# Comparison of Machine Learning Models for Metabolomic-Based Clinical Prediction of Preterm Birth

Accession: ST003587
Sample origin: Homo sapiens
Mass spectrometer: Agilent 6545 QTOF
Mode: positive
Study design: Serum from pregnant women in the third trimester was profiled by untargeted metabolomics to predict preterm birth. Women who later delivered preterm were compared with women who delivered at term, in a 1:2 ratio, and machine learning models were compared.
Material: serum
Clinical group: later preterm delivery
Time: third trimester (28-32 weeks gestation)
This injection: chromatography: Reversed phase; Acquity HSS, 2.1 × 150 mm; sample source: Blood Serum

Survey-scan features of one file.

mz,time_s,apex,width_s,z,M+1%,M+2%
242.069,506,6.2e2,3,-,-,-
93.989,506,5.9e2,4,-,-,-
295.187,506,5.4e2,11,-,-,-
299.182,506,1.5e3,4,1,25,-
324.037,506,6.9e2,3,-,-,-
172.051,506,6.5e2,4,-,-,-
331.150,507,4.8e2,4,-,-,-
379.207,507,4.7e2,4,-,-,-
251.127,507,1.2e3,4,-,-,-
505.333,508,2.5e3,11,-,-,-
209.117,508,7.3e2,4,-,-,-
437.192,508,1.8e3,4,1,27,-
173.078,508,4.7e2,5,-,-,-
217.106,508,5.3e2,6,-,-,-
550.362,508,5.0e2,11,-,-,-
506.336,509,6.0e2,12,-,-,-
157.549,509,4.9e2,3,-,-,-
339.176,509,1.9e3,8,1,17,-
439.228,509,7.2e2,5,-,-,-
337.161,510,9.7e2,5,-,-,-
272.294,510,7.4e2,4,-,-,-
319.150,510,1.6e3,4,-,-,-
147.030,511,8.5e2,131,-,-,-
193.120,511,6.5e2,4,-,-,-
461.307,511,3.1e3,10,-,-,-
171.138,511,8.8e2,4,-,-,-
432.268,511,6.7e2,10,-,-,-
223.130,511,5.2e2,9,-,-,-
153.127,512,9.3e2,4,-,-,-
209.153,512,2.9e3,4,1,14,-
231.135,512,1.6e3,4,-,-,-
369.225,512,1.6e3,4,-,-,-
213.096,512,9.0e2,4,-,-,-
335.217,512,4.9e2,5,-,-,-
122.096,513,1.4e3,5,-,-,-
332.315,513,1.1e3,4,-,-,-
462.309,513,6.6e2,10,-,-,-
253.119,513,6.0e2,4,-,-,-
121.088,513,1.6e3,4,-,-,-
306.204,513,6.5e2,4,-,-,-
160.956,513,8.5e2,84,-,-,-
305.171,513,5.9e2,10,-,-,-
445.197,513,5.4e2,10,-,-,-
330.298,514,6.8e2,4,-,-,-
297.176,514,7.0e2,6,-,-,-
269.208,514,5.3e2,4,-,-,-
305.207,515,5.3e2,13,-,-,-
101.950,515,1.6e3,132,-,-,-
186.185,515,1.5e3,4,-,-,-
417.280,516,3.1e3,9,1,19,-
321.166,516,1.8e3,4,1,17,-
615.380,516,6.7e2,10,2,66,-
355.209,516,4.8e2,4,-,-,-
315.155,517,5.5e2,7,-,-,-
491.297,517,5.0e2,18,-,-,-
415.209,517,4.9e2,4,-,-,-
207.135,517,1.2e3,4,-,-,-
349.161,517,5.4e2,4,-,-,-
347.182,517,3.0e3,3,1,18,-
323.145,517,1.6e3,4,-,-,-
185.154,517,4.8e2,5,-,-,-
61.007,518,1.0e3,118,-,-,-
195.583,518,1.4e3,4,-,-,-
277.140,518,1.3e3,4,-,-,-
308.125,518,6.6e2,4,-,-,-
355.148,518,6.0e2,4,-,-,-
469.286,518,5.5e2,14,-,-,-
571.354,519,8.0e2,11,-,-,-
303.156,519,6.0e2,4,-,-,-
252.122,519,8.9e2,4,-,-,-
348.988,519,2.2e3,5,-,-,-
350.986,520,2.1e3,5,-,-,-
332.315,520,2.0e3,4,1,16,-
251.163,520,1.6e3,4,-,-,-
317.135,520,1.1e3,3,-,-,-
447.273,520,8.0e2,12,-,-,-
135.080,520,7.3e2,4,-,-,-
239.125,520,7.1e2,4,-,-,-
327.006,520,5.8e2,5,-,-,-
329.003,520,5.6e2,5,-,-,-
289.176,520,1.5e3,4,-,-,-
523.301,520,7.6e2,2,-,-,-
352.983,520,7.4e2,5,-,-,-
261.145,520,7.1e2,7,-,-,-
272.294,520,6.4e2,5,-,-,-
98.984,520,6.0e2,7,-,-,-
373.254,520,8.6e2,7,-,-,-
212.200,520,7.5e2,3,-,-,-
325.197,520,5.1e2,5,-,-,-
571.855,521,5.4e2,11,-,-,-
186.956,521,1.2e3,85,-,-,-
165.572,521,5.3e2,5,-,-,-
269.171,521,1.1e3,3,-,-,-
549.843,522,4.9e2,12,-,-,-
345.202,522,1.2e3,5,-,-,-
184.590,522,1.0e3,4,-,-,-
271.189,522,7.0e2,4,-,-,-
200.106,523,1.3e3,4,2,32,-
425.260,523,8.6e2,13,-,-,-
164.077,523,8.3e2,4,-,-,-
517.275,523,5.8e2,4,-,-,-
343.246,523,2.5e3,3,1,18,-
257.174,523,1.1e3,4,-,-,-
403.247,523,1.1e3,12,-,-,-
361.257,523,2.3e3,3,1,27,-
341.170,523,8.9e2,5,-,-,-
527.328,523,8.0e2,11,2,59,-
304.299,524,8.4e2,5,-,-,-
293.135,524,6.2e2,5,-,-,-
330.298,524,2.2e3,4,1,25,-
265.140,524,7.2e2,6,-,-,-
363.176,525,2.5e3,4,1,19,-
195.583,525,2.3e3,4,-,-,-
355.148,525,5.5e2,5,-,-,-
324.216,525,4.8e2,3,-,-,-
403.748,525,5.5e2,13,-,-,-
216.096,525,5.0e2,3,-,-,-
381.736,525,4.9e2,12,-,-,-
235.166,526,1.2e3,10,-,-,-
390.156,526,4.8e2,3,-,-,-
196.084,526,5.5e2,4,-,-,-
188.070,526,7.7e2,4,-,-,-
379.171,526,7.4e2,6,-,-,-
237.145,526,7.0e2,5,-,-,-
329.229,527,3.2e3,5,1,15,-
505.316,527,8.8e2,8,2,44,-
381.234,528,9.3e2,11,-,-,-
369.226,528,7.4e2,4,-,-,-
398.240,529,2.8e3,4,1,23,-
351.214,529,8.9e2,4,-,-,-
313.164,529,6.9e2,4,-,-,-
386.252,529,6.8e2,4,-,-,-
739.478,529,6.3e2,11,-,-,-
407.181,529,6.2e2,4,-,-,-
195.137,529,4.9e2,4,-,-,-
295.152,529,9.0e2,3,-,-,-
283.129,530,2.4e3,4,1,17,-
483.302,530,6.2e2,11,-,-,-
331.141,530,5.3e2,4,-,-,-
163.585,530,1.3e3,3,-,-,-
279.155,530,9.7e2,11,-,-,-
453.244,530,9.3e2,4,-,-,-
777.392,531,9.5e2,3,1,45,-
695.453,531,1.2e3,12,1,32,-
415.209,531,5.4e2,3,-,-,-
404.218,531,5.0e2,3,-,-,-
412.319,531,2.3e3,5,1,35,-
254.100,531,1.1e3,4,2,31,-
432.249,531,6.9e2,5,-,-,-
795.358,531,4.9e2,2,-,-,-
160.562,532,1.8e3,4,-,-,-
233.586,532,1.5e3,4,2,27,-
172.170,532,1.2e3,4,-,-,-
652.430,532,5.6e2,13,-,-,-
234.148,532,4.8e2,4,-,-,-
339.213,532,1.6e3,4,1,22,-
335.145,532,5.3e2,12,-,-,-
181.075,532,1.1e3,4,-,-,-
651.427,534,1.8e3,12,-,-,-
461.288,535,4.8e2,8,-,-,-
325.161,535,3.4e3,4,1,17,-
335.182,535,3.1e3,4,1,29,-
607.400,535,2.6e3,11,-,-,-
449.213,535,1.4e3,4,-,-,-
157.083,535,1.0e3,103,-,-,-
296.160,535,6.0e2,3,-,-,-
319.187,536,1.7e3,11,-,-,-
247.166,536,9.0e2,6,-,-,-
316.187,536,7.3e2,3,-,-,-
347.181,536,5.5e2,5,-,-,-
380.254,536,8.5e2,7,-,-,-
317.171,536,7.8e2,7,-,-,-
242.180,536,6.0e2,5,-,-,-
305.171,536,5.1e2,12,-,-,-
333.202,536,4.8e2,13,-,-,-
285.106,536,3.3e3,2,1,18,-
359.218,536,1.9e3,4,1,23,-
289.137,536,9.3e2,3,-,-,-
569.327,536,9.0e2,3,1,35,-
251.197,536,8.9e2,5,-,-,-
267.156,536,6.8e2,6,-,-,-
273.143,536,6.1e2,4,-,-,-
331.186,536,4.7e2,5,-,-,-
369.127,537,2.0e3,2,-,-,-
238.111,537,1.8e3,4,-,-,-
203.102,537,1.4e3,3,-,-,-
244.128,537,1.1e3,5,-,-,-
140.068,537,9.9e2,6,-,-,-
351.176,537,6.7e2,6,-,-,-
520.320,537,6.6e2,15,-,-,-
284.116,537,6.5e2,4,-,-,-
347.144,537,6.3e2,3,-,-,-
281.172,537,6.2e2,6,-,-,-
273.081,537,5.4e2,4,-,-,-
353.093,537,5.2e2,2,-,-,-
226.951,537,2.4e3,2,-,-,-
299.080,537,2.4e3,4,1,17,-
345.202,537,1.6e3,6,-,-,-
197.085,537,1.4e3,4,-,-,-
90.976,537,1.3e3,3,-,-,-
